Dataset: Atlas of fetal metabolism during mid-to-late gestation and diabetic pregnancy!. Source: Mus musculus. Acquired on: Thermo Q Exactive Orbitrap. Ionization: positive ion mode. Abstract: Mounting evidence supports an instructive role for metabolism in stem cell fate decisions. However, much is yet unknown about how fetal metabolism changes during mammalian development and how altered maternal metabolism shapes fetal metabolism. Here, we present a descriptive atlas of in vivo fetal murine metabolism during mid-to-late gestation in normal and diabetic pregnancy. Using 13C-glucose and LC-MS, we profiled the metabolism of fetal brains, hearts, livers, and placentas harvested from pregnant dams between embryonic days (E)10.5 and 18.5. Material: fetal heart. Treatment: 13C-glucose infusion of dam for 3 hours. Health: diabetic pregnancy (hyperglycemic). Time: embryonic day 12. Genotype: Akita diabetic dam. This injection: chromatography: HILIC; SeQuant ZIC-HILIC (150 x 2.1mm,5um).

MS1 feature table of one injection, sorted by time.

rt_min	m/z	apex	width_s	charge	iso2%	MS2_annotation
1.35	590.3595	1.8e6	9	-	-
1.40	504.3229	1.1e8	17	1	5
1.40	487.2959	3.1e6	17	1	-
1.40	672.3413	1.1e6	17	1	-
1.40	990.6124	8.1e5	14	1	-
1.40	973.5858	7.4e5	14	1	-
1.40	292.1917	7.0e5	11	-	-
1.40	384.5811	6.0e5	14	3	-
1.40	362.9861	5.7e5	12	-	-
1.40	334.7293	5.4e5	9	-	-
1.40	334.4783	4.7e5	22	-	-
1.40	328.1993	3.9e5	9	-	-
1.45	654.3307	2.3e7	14	1	8
1.45	638.3358	1.1e7	14	1	7
1.45	256.8501	1.9e6	14	3	-
1.45	389.2530	1.8e6	14	3	-
1.45	637.3028	1.5e6	14	1	-
1.45	72.7029	1.4e6	14	-	-
1.45	621.3085	1.3e6	17	1	-
1.45	351.2425	1.3e6	14	3	-
1.45	294.8605	1.1e6	14	3	-
1.45	801.5511	1.0e6	14	1	-
1.45	680.4791	9.7e5	17	1	-
1.45	764.5197	9.5e5	20	1	-
1.45	628.1938	8.7e5	14	1	40
1.45	702.2122	7.6e5	14	1	47
1.45	290.1884	6.9e5	12	-	-
1.45	750.5409	6.7e5	22	-	-
1.45	70.9256	6.5e5	14	-	-
1.45	434.7793	6.3e5	23	2	-
1.45	554.1753	5.8e5	20	-	-
1.45	790.5363	5.7e5	20	-	-
1.45	804.5522	5.4e5	28	-	-
1.45	854.5675	5.0e5	28	1	-
1.45	350.2062	4.9e5	17	2	-
1.45	776.2307	4.8e5	17	1	61
1.45	72.8143	4.6e5	14	-	-
1.45	445.6350	3.9e5	17	-	-
1.45	851.2507	3.7e5	11	-	-
1.45	876.5596	3.6e5	31	-	-
1.45	483.6465	3.3e5	14	-	-
1.45	336.5672	3.2e5	25	-	-
1.45	540.4255	2.9e5	17	-	-
1.49	502.3154	2.5e7	17	1	-
1.49	782.5678	1.0e7	22	1	-
1.49	768.5675	8.4e6	17	1	16
1.49	806.5677	5.3e6	22	1	-	PC 38:6, C46H80NO8P [M+H]+
1.49	784.5829	4.8e6	22	1	-
1.49	918.5753	4.7e6	17	1	15
1.49	485.2888	4.2e6	19	1	-
1.49	808.5827	4.1e6	22	1	-
1.49	902.5796	3.6e6	14	1	43
1.49	786.5991	2.8e6	25	1	18
1.49	384.7713	2.2e6	19	2	-
1.49	766.5538	2.1e6	19	1	-
1.49	756.5522	1.9e6	22	1	-
1.49	832.5831	1.8e6	25	1	-
1.49	834.5986	1.7e6	19	1	-
1.49	338.3408	1.6e6	22	1	-
1.49	830.5682	1.4e6	22	1	-
1.49	300.1981	1.1e6	25	-	-
1.49	441.7870	9.8e5	20	2	-
1.49	583.3758	8.3e5	11	2	-
1.49	748.5258	7.5e5	22	1	-
1.49	900.5643	7.2e5	17	-	-
1.49	706.5366	7.2e5	25	1	-
1.49	526.3602	6.9e5	20	2	-
1.49	916.5592	6.8e5	22	-	-
1.49	419.3148	6.7e5	22	-	-
1.49	506.2544	6.3e5	17	1	-
1.49	724.5260	6.2e5	20	1	-
1.49	392.3150	6.1e5	22	-	-
1.49	740.5211	5.9e5	14	1	-
1.49	527.3360	5.6e5	20	-	-
1.49	86.9513	5.4e5	17	-	-
1.49	522.2478	4.8e5	28	-	-
1.49	84.2847	4.4e5	22	-	-
1.49	544.3620	4.1e5	22	-	-
1.49	563.4640	3.2e5	25	-	-
1.49	774.5400	2.9e5	20	-	-
1.49	858.5979	2.6e5	14	-	-
1.49	304.2477	2.4e5	43	-	-
1.54	758.5678	8.7e6	22	1	-	PC 34:2, C42H80NO8P [M+H]+
1.54	760.5829	5.9e6	25	1	15
1.54	732.5520	4.8e6	22	1	20
1.54	284.2940	3.9e6	28	1	-
1.54	810.5987	3.5e6	22	1	18	PC 38:4, C46H84NO8P [M+H]+
1.54	299.2575	3.1e6	19	1	-
1.54	310.3097	3.0e6	28	1	-
1.54	591.5809	3.0e6	25	1	11
1.54	466.1746	2.6e6	19	1	-
1.54	468.1904	1.7e6	19	1	-
1.54	730.5366	1.6e6	19	1	-
1.54	780.5524	1.6e6	19	1	-
1.54	619.6121	1.5e6	25	1	-
1.54	452.3209	1.4e6	22	1	-
1.54	450.3782	1.3e6	25	1	-
1.54	293.1902	1.2e6	17	2	-
1.54	391.2835	1.1e6	17	1	-
1.54	451.1631	1.1e6	16	-	-
1.54	288.2529	1.0e6	22	-	-
1.54	282.3465	8.7e5	31	-	-
1.54	379.2473	8.1e5	16	-	-
1.54	362.7582	7.1e5	19	2	-
1.54	280.1412	7.0e5	16	-	-
1.54	589.5655	6.1e5	22	1	-
1.54	704.5203	5.8e5	25	1	-
1.54	754.5367	5.6e5	22	1	-
1.54	416.2272	5.6e5	22	-	-
1.54	323.3050	5.3e5	22	-	-
1.54	269.2106	5.1e5	19	-	-
1.54	336.3101	5.1e5	19	-	-
1.54	281.2473	5.0e5	25	-	-
1.54	467.2781	4.6e5	25	-	-
1.54	599.3897	4.6e5	11	-	-
1.54	585.3739	4.4e5	16	-	-
1.54	498.3632	4.3e5	19	-	-
1.54	532.3839	4.2e5	22	-	-
1.54	557.5033	4.0e5	31	-	-
1.54	422.3466	3.9e5	19	-	-
1.54	380.3362	3.8e5	25	-	-
1.54	376.3414	3.6e5	34	-	-
1.54	283.2620	3.6e5	28	-	-
1.54	617.5968	3.4e5	25	-	-
1.54	468.3887	3.2e5	11	-	-
1.54	435.3933	3.2e5	17	-	-
1.54	438.3785	2.9e5	25	-	-
1.54	91.2854	2.9e5	39	-	-
1.54	394.3521	2.8e5	28	-	-
1.54	149.0231	2.2e5	19	-	-
1.58	282.2783	5.6e8	28	1	2
1.58	563.5498	2.8e8	25	1	7
1.58	561.5344	8.6e7	25	1	-
1.58	299.3050	2.6e7	28	1	2	C18H39N2O+
1.58	245.2260	1.7e6	22	-	-
1.58	271.2263	1.3e6	19	-	-
1.58	668.4625	7.2e5	19	1	-
1.58	184.1693	7.1e5	25	-	-
1.58	485.3572	6.7e5	19	-	-
1.58	140.8856	6.0e5	22	-	-
1.58	488.3577	6.0e5	16	-	-
1.58	341.3156	5.8e5	19	-	-
1.58	292.2838	5.6e5	17	-	-
1.58	368.3002	5.6e5	19	-	-
1.58	611.5344	5.5e5	22	-	-
1.58	440.3210	5.3e5	22	-	-
1.58	390.3205	5.2e5	25	-	-
1.58	83.0851	5.2e5	19	-	-
1.58	701.5583	5.0e5	22	-	-
1.58	313.2367	5.0e5	19	-	-
1.58	302.2317	4.9e5	17	-	-
1.58	285.2054	4.8e5	17	-	-
1.58	400.3050	4.8e5	22	-	-
1.58	426.3415	4.3e5	28	-	-
1.58	70.0651	4.2e5	28	-	-
1.58	280.2928	4.1e5	17	-	-
1.58	792.5875	3.7e5	19	-	-
1.58	424.3622	3.7e5	17	-	-
1.58	558.4200	3.2e5	22	-	-
1.58	308.2943	3.2e5	22	-	-
1.58	331.2666	3.1e5	25	-	-
1.58	280.3285	2.9e5	22	-	-
1.58	484.3833	2.9e5	14	-	-
1.58	703.5733	2.9e5	34	-	-
1.58	179.1791	2.8e5	25	-	-
1.58	751.5445	2.8e5	20	-	-
1.58	84.5086	2.5e5	19	-	-
1.58	240.2316	2.5e5	28	-	-
1.58	609.5194	2.4e5	22	-	-
1.58	373.2940	2.4e5	17	-	-
1.58	456.3518	2.3e5	22	-	-
1.58	149.1323	2.3e5	34	-	-
1.58	300.2528	2.3e5	17	-	-
1.58	125.0961	2.2e5	31	-	-
1.58	70.8198	2.0e5	22	-	-
1.63	280.2631	2.3e8	25	1	2
1.63	404.2061	7.5e7	22	1	4	C22H30NO6+
1.63	537.5345	3.3e7	22	1	7	C34H69N2O2+
1.63	256.2630	2.6e7	25	1	2
1.63	297.2894	2.4e7	25	1	-
1.63	387.1795	2.2e7	22	1	3
1.63	298.2734	1.4e7	22	1	-
1.63	559.5188	8.5e6	25	1	-
1.63	263.2365	8.1e6	25	1	-	C18H31O+
1.63	535.5188	4.9e6	22	1	-
1.63	282.2274	4.0e6	28	-	-
1.63	387.1920	2.9e6	22	1	26
1.63	265.2521	2.8e6	28	1	-
1.63	282.1507	2.0e6	17	1	-
1.63	282.3239	1.4e6	17	-	-
1.63	563.4063	1.3e6	28	-	-
1.63	267.1222	1.3e6	22	-	-
1.63	282.2527	1.1e6	19	-	-
1.63	247.2416	1.0e6	25	-	-
1.63	70.5689	9.8e5	28	-	-
1.63	442.3366	9.6e5	14	1	69
1.63	382.2789	8.0e5	17	-	-
1.63	563.5869	7.9e5	16	-	-
1.63	347.2895	7.9e5	28	-	-
1.63	295.2737	7.8e5	22	-	-
